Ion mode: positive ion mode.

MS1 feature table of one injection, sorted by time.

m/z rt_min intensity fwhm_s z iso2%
612.049 0.38 4.2e3 2 - -
310.114 0.38 3.6e3 2 - -
249.155 0.38 3.4e3 1 - -
171.149 0.38 3.3e3 2 - -
590.060 0.38 3.2e3 1 - -
262.103 0.38 3.1e3 2 - -
524.989 0.38 3.1e3 2 - -
471.063 0.38 2.9e3 2 - -
256.017 0.38 2.7e3 2 - -
274.093 0.38 1.9e4 2 - -
427.310 0.38 1.6e4 1 - -
102.091 0.38 1.2e4 1 - -
308.092 0.38 1.0e4 2 - -
228.978 0.38 9.6e3 2 - -
329.196 0.38 6.9e3 2 - -
244.078 0.38 6.2e3 2 - -
352.066 0.38 6.0e3 2 - -
138.055 0.38 5.7e3 2 - -
641.108 0.38 2.6e3 2 - -
689.219 0.39 1.9e4 2 1 8
362.016 0.39 1.4e4 3 - -
324.057 0.39 1.4e4 3 - -
346.042 0.39 8.7e3 3 - -
345.215 0.39 7.5e3 2 - -
371.057 0.39 6.2e3 2 - -
563.022 0.39 5.1e3 3 - -
386.032 0.39 5.1e3 2 - -
370.060 0.39 4.8e3 2 - -
127.032 0.39 4.4e3 1 - -
359.203 0.39 4.3e3 2 - -
343.209 0.39 4.3e3 1 - -
403.089 0.39 4.2e3 2 - -
233.024 0.39 4.1e3 4 - -
369.252 0.39 3.7e3 2 - -
373.220 0.39 3.3e3 1 - -
867.245 0.39 2.8e3 1 - -
333.143 0.39 2.5e3 1 - -
263.018 0.40 1.8e4 3 - -
228.081 0.40 1.7e4 2 - -
112.050 0.40 1.6e4 2 - -
137.047 0.40 1.3e4 2 - -
364.067 0.40 1.1e4 2 - -
176.038 0.40 1.1e4 3 - -
657.244 0.40 1.0e4 2 1 -
327.070 0.40 9.9e3 2 - -
330.061 0.40 9.5e3 2 - -
517.269 0.40 8.8e3 1 - -
152.056 0.40 7.3e3 2 - -
499.124 0.40 7.1e3 1 - -
314.085 0.40 6.5e3 2 - -
272.173 0.40 6.2e3 2 - -
347.032 0.40 6.0e3 2 - -
363.003 0.40 5.9e3 2 - -
332.884 0.40 5.6e3 2 - -
238.039 0.40 5.5e3 2 - -
212.091 0.40 5.1e3 1 - -
334.123 0.40 4.4e3 2 - -
620.698 0.40 4.3e3 3 2 -
88.020 0.40 4.0e3 2 - -
363.191 0.40 3.8e3 2 - -
402.024 0.40 3.7e3 1 - -
304.162 0.40 3.7e3 2 - -
366.142 0.40 3.6e3 1 - -
194.049 0.40 3.5e3 1 - -
139.087 0.40 3.3e3 2 - -
311.969 0.40 3.3e3 2 - -
353.094 0.40 3.2e3 2 2 -
385.133 0.40 3.1e3 2 - -
172.134 0.40 1.2e4 2 - -
192.159 0.40 8.0e3 2 - -
414.975 0.40 6.6e3 5 - -
361.181 0.40 4.8e3 2 - -
259.958 0.40 4.8e3 5 - -
166.087 0.40 4.6e3 2 - -
390.082 0.40 4.3e3 2 - -
252.923 0.40 3.6e3 3 - -
291.908 0.40 3.6e3 5 - -
293.948 0.40 3.5e3 6 - -
370.836 0.40 3.1e3 4 - -
275.936 0.41 1.0e4 3 - -
145.050 0.41 8.9e3 2 - -
204.380 0.41 8.4e3 1 - -
405.211 0.41 5.7e3 2 - -
192.032 0.41 4.1e3 1 - -
319.999 0.41 3.7e3 7 - -
301.017 0.41 3.0e3 8 - -
199.190 0.41 2.6e3 5 - -
261.948 0.41 6.4e3 7 - -
279.096 0.41 5.5e3 2 - -
207.986 0.41 5.5e3 10 - -
154.941 0.41 3.4e3 4 - -
131.929 0.41 2.6e3 9 - -
316.996 0.42 1.4e4 7 1 -
161.980 0.42 1.0e4 8 1 -
193.931 0.42 1.1e4 9 - -
270.952 0.42 7.3e3 2 - -
344.034 0.43 5.6e3 5 - -
141.004 0.43 5.4e3 3 - -
179.990 0.43 6.1e3 9 - -
220.968 0.43 2.7e3 2 - -
103.001 0.43 2.6e3 7 - -
223.965 0.44 6.2e3 10 - -
130.526 0.44 6.0e3 8 - -
234.908 0.44 3.9e3 3 - -
189.018 0.44 3.5e3 10 - -
204.996 0.44 1.5e4 8 - -
233.915 0.44 3.1e3 7 - -
178.961 0.44 2.6e3 8 - -
169.036 0.45 2.9e3 3 - -
218.983 0.46 1.5e4 8 - -
139.531 0.46 6.7e3 8 - -
113.033 0.46 4.1e3 3 - -
270.955 0.46 6.5e3 4 - -
172.976 0.47 4.4e3 4 - -
123.040 0.47 4.3e3 7 - -
112.006 0.48 5.0e3 6 - -
223.962 0.48 5.4e3 3 - -
128.951 0.49 1.5e4 8 - -
298.049 0.49 4.5e3 4 - -
223.008 0.49 4.0e3 3 - -
236.995 0.49 3.6e3 5 - -
167.012 0.49 4.6e3 7 - -
266.888 0.49 3.1e3 7 - -
307.914 0.49 2.6e3 7 - -
260.991 0.50 8.5e3 3 - -
199.020 0.50 3.7e3 4 - -
340.005 0.50 3.0e3 6 - -
198.031 0.50 3.0e3 6 - -
312.962 0.51 5.9e3 4 - -
128.509 0.51 4.0e3 3 - -
362.997 0.51 3.9e3 5 - -
137.515 0.51 3.6e3 3 - -
236.999 0.51 3.8e3 3 - -
160.988 0.51 3.7e3 4 - -
111.008 0.51 3.5e3 7 - -
139.990 0.51 3.4e3 4 - -
185.023 0.51 3.0e3 2 - -
110.009 0.52 1.8e4 7 - -
214.918 0.52 6.5e3 5 - -
192.032 0.52 3.6e3 3 - -
77.038 0.52 1.4e4 1 - -
88.022 0.52 1.1e4 1 - -
141.000 0.52 1.0e4 11 - -
151.036 0.52 8.3e3 7 - -
255.945 0.52 3.6e3 5 - -
229.145 0.52 3.3e3 3 - -
156.042 0.53 6.9e3 9 - -
159.968 0.53 6.4e3 5 - -
188.128 0.53 3.6e3 4 - -
182.985 0.53 3.1e3 7 - -
202.038 0.53 5.4e3 2 - -
154.990 0.53 4.4e3 5 - -
334.120 0.53 2.9e3 4 - -
136.062 0.54 1.9e4 2 - -
247.044 0.54 8.1e3 3 - -
196.987 0.54 7.0e3 2 - -
277.032 0.54 5.7e3 3 - -
515.143 0.54 5.1e3 2 2 -
210.019 0.54 2.8e3 1 - -
186.113 0.54 1.8e4 2 - -
112.050 0.54 1.6e4 2 - -
327.065 0.54 1.4e4 2 - -
349.068 0.54 1.3e4 1 - -
228.081 0.54 1.3e4 1 - -
172.134 0.54 1.0e4 2 - -
324.056 0.54 8.5e3 2 - -
361.184 0.54 5.3e3 2 - -
368.989 0.54 4.2e3 2 - -
427.094 0.54 4.1e3 4 - -
362.010 0.54 3.6e3 5 - -
657.233 0.54 3.2e3 2 - -
596.170 0.54 3.2e3 2 2 -
606.116 0.54 3.0e3 2 - -
254.001 0.55 6.7e3 3 - -
192.159 0.55 6.4e3 2 - -
244.971 0.55 5.2e3 3 - -
371.036 0.55 4.7e3 2 - -
402.018 0.55 3.3e3 3 - -
287.980 0.55 3.1e3 2 - -
309.049 0.55 1.8e4 2 - -
136.024 0.55 1.7e4 2 - -
119.021 0.55 1.3e4 1 - -
236.073 0.55 1.3e4 11 - -
155.030 0.55 7.8e3 1 - -
154.035 0.55 7.3e3 3 - -
316.991 0.55 7.2e3 3 - -
173.012 0.55 6.9e3 2 - -
260.043 0.55 5.9e3 3 - -
139.018 0.55 5.7e3 5 - -
387.004 0.55 5.6e3 2 - -
180.543 0.55 4.4e3 3 - -
293.071 0.55 4.0e3 2 1 -
146.997 0.55 3.8e3 3 - -
166.087 0.55 3.7e3 2 - -
405.012 0.55 3.7e3 3 - -
484.972 0.55 3.5e3 2 - -
185.027 0.55 3.4e3 2 - -
428.029 0.55 3.4e3 3 - -
353.011 0.55 3.3e3 2 - -
459.013 0.55 3.0e3 2 - -
85.511 0.55 2.8e3 3 - -
408.978 0.55 2.8e3 2 - -
278.054 0.56 9.1e3 2 - -
249.046 0.56 5.3e3 5 1 -
191.982 0.56 4.2e3 3 - -
167.511 0.56 4.1e3 3 - -
297.016 0.56 3.9e3 2 - -
252.988 0.56 3.4e3 2 - -
252.051 0.56 2.8e3 3 - -
301.011 0.56 2.7e3 4 - -
315.020 0.56 2.6e3 3 - -
96.961 0.56 2.6e3 11 - -
94.516 0.56 2.6e3 3 - -
145.049 0.56 8.8e3 2 - -
204.380 0.56 8.2e3 2 - -
393.004 0.56 6.8e3 3 - -
158.505 0.56 5.6e3 3 - -
183.008 0.56 4.6e3 2 - -
377.023 0.56 3.9e3 2 - -
174.003 0.56 3.9e3 3 - -
144.102 0.56 3.5e3 3 - -
290.136 0.56 2.6e3 2 - -
346.997 0.57 1.7e4 3 - -
123.315 0.57 1.3e4 1 - -
302.970 0.57 8.7e3 4 - -
279.092 0.57 5.3e3 4 - -
320.982 0.57 3.0e3 3 - -
96.045 0.58 1.3e4 2 - -
80.050 0.58 4.7e3 2 - -
135.029 0.58 3.4e3 4 - -
324.047 0.59 8.7e3 2 1 -
346.037 0.59 9.7e3 3 - -
179.048 0.59 7.4e3 3 - -
330.072 0.59 3.8e3 3 - -
283.034 0.59 3.6e3 4 - -
444.011 0.59 3.2e3 3 - -
233.059 0.59 2.6e3 3 - -
300.008 0.60 1.0e4 3 - -
120.019 0.60 9.2e3 3 - -
401.057 0.60 5.8e3 3 - -
482.076 0.60 4.9e3 2 - -
256.990 0.60 3.4e3 3 - -
177.024 0.60 3.3e3 6 - -
173.523 0.60 3.1e3 3 - -
126.524 0.60 3.1e3 3 - -
523.036 0.60 2.9e3 3 - -
374.026 0.60 2.1e4 2 - -
409.001 0.60 2.0e4 2 1 -
311.030 0.60 1.8e4 2 1 -
156.020 0.60 1.2e4 2 2 -
401.063 0.60 6.3e3 3 - -
288.028 0.60 6.0e3 3 2 -
292.000 0.60 5.6e3 2 - -
341.057 0.60 5.6e3 2 1 -
94.041 0.60 5.2e3 3 - -
216.020 0.60 4.8e3 3 - -
138.671 0.60 4.2e3 2 - -
327.001 0.60 4.0e3 2 - -
375.024 0.60 3.4e3 2 - -
290.973 0.60 3.3e3 3 - -
316.011 0.60 3.3e3 2 - -
208.972 0.60 3.1e3 2 - -
329.039 0.60 3.1e3 2 - -
394.984 0.60 3.0e3 3 - -
237.989 0.61 2.0e4 3 - -
117.520 0.61 1.1e4 3 - -
295.062 0.61 1.1e4 3 - -
236.970 0.61 1.0e4 2 - -
108.514 0.61 8.4e3 3 - -
239.009 0.61 7.4e3 3 - -
88.001 0.61 4.6e3 3 - -
328.534 0.61 4.3e3 2 - -
207.019 0.61 3.7e3 3 - -
255.997 0.61 3.5e3 3 - -
97.005 0.61 3.3e3 1 - -
350.953 0.61 2.7e3 3 - -
160.030 0.61 7.5e3 3 - -
499.028 0.61 5.8e3 3 - -
362.990 0.62 3.1e3 4 - -
347.024 0.63 5.8e3 4 - -
279.092 0.63 5.4e3 5 - -
258.943 0.63 6.0e3 4 - -
241.979 0.63 3.2e3 7 - -
422.025 0.63 3.2e3 4 - -
390.983 0.63 2.8e3 3 - -
404.014 0.64 7.8e3 4 - -
213.016 0.64 3.6e3 3 - -
218.983 0.64 4.9e3 4 - -
204.998 0.65 3.5e3 4 - -
161.977 0.65 2.8e3 3 2 -
247.044 0.66 3.5e3 3 - -
282.119 0.67 1.7e4 3 1 -
150.078 0.67 5.4e3 3 - -
405.208 0.67 4.3e3 3 1 -
288.962 0.68 5.9e3 3 - -
125.517 0.68 4.8e3 3 - -
269.529 0.68 4.8e3 3 - -
296.028 0.68 3.7e3 3 - -
343.018 0.68 3.3e3 3 - -
320.028 0.68 3.3e3 3 - -
135.029 0.68 2.8e3 3 - -
181.024 0.68 2.7e3 3 - -
134.522 0.68 2.7e3 4 - -
130.050 0.69 2.0e4 3 - -
236.070 0.69 1.3e4 2 - -
232.013 0.69 8.4e3 4 - -
349.071 0.69 8.3e3 4 1 -
278.024 0.69 5.2e3 5 - -
167.997 0.69 3.9e3 3 - -
209.021 0.69 3.6e3 2 - -
172.015 0.69 3.4e3 2 - -
229.976 0.69 3.3e3 3 - -
84.045 0.69 3.2e3 3 - -
290.135 0.70 7.9e3 4 1 -
223.032 0.70 6.9e3 5 2 -
241.156 0.70 6.7e3 5 - -
273.041 0.70 5.2e3 3 - -
202.516 0.70 4.4e3 4 1 -
296.034 0.70 3.7e3 4 - -
320.945 0.70 3.5e3 5 - -
116.512 0.70 3.3e3 4 - -
198.023 0.70 2.7e3 3 - -
257.059 0.70 2.6e3 3 - -
258.946 0.72 2.8e3 3 - -
182.986 0.72 4.0e3 13 - -
204.996 0.72 3.0e3 6 - -
265.020 0.73 3.9e3 7 - -
112.007 0.73 4.5e3 19 - -
227.069 0.74 3.5e3 2 - -
128.951 0.74 1.7e4 211 - -
218.980 0.74 4.8e3 7 - -
216.086 0.74 2.6e3 8 - -
145.005 0.75 2.6e3 6 - -
255.010 0.75 3.2e3 11 - -
231.910 0.75 2.9e3 4 - -
236.070 0.76 1.7e4 7 - -
220.026 0.77 3.4e3 3 - -
241.983 0.77 3.0e3 4 - -
159.969 0.77 9.8e3 76 - -
130.016 0.79 3.1e3 8 - -
206.048 0.80 9.4e3 6 - -
325.920 0.80 2.7e3 17 - -
236.073 0.81 1.6e4 4 - -
291.987 0.82 2.6e3 4 - -
135.030 0.82 2.6e3 7 - -
364.065 0.82 7.3e3 9 - -
181.025 0.82 4.9e3 3 - -
213.510 0.82 4.0e3 6 - -
399.002 0.82 3.8e3 7 - -
345.000 0.82 3.0e3 5 - -
203.007 0.83 8.4e3 3 - -
380.996 0.83 7.8e3 6 - -
180.541 0.83 5.4e3 5 - -
133.049 0.83 3.2e3 6 - -
323.547 0.83 2.7e3 3 - -
162.530 0.83 1.7e4 6 2 -
313.051 0.83 1.5e4 6 1 19
347.038 0.83 8.9e3 6 - -
210.019 0.83 7.9e3 6 - -
196.987 0.83 7.2e3 6 - -
573.099 0.83 4.0e3 5 1 -
241.153 0.83 2.7e3 3 - -
346.019 0.84 1.1e4 6 - -
192.009 0.84 9.5e3 5 - -
388.067 0.84 3.4e3 6 - -
222.516 0.84 2.6e3 7 - -
264.051 0.84 1.2e4 5 2 -
405.057 0.84 6.4e3 4 2 -
412.981 0.84 5.5e3 6 - -
301.076 0.84 3.6e3 9 1 -
172.037 0.84 3.3e3 4 - -
397.004 0.84 3.3e3 4 - -
251.084 0.84 2.9e3 4 - -
163.545 0.84 2.7e3 6 2 -
283.024 0.85 8.4e3 6 - -
464.096 0.85 4.9e3 3 1 -
401.052 0.85 2.7e3 2 - -
96.962 0.86 3.0e3 76 - -
95.049 0.86 1.9e4 5 1 -
91.054 0.86 1.5e4 4 1 -
121.064 0.86 4.2e3 4 - -
241.156 0.86 3.1e3 7 - -
241.976 0.86 2.9e3 3 - -
266.033 0.87 1.6e4 4 - -
317.998 0.87 4.5e3 4 - -
220.026 0.87 4.4e3 5 - -
272.933 0.88 2.9e3 5 - -
344.057 0.90 7.8e3 6 - -
360.025 0.90 7.4e3 6 1 -
304.066 0.90 3.2e3 5 - -
189.007 0.91 5.8e3 3 - -
189.521 0.91 5.6e3 5 2 -
216.056 0.92 1.3e4 3 1 -
322.076 0.92 7.7e3 6 - -
279.092 0.92 7.2e3 26 - -
378.033 0.92 2.9e3 6 - -
132.102 0.92 1.5e4 3 1 -
86.097 0.92 1.3e4 3 1 -
180.517 0.92 5.4e3 5 - -
241.979 0.92 3.0e3 3 - -
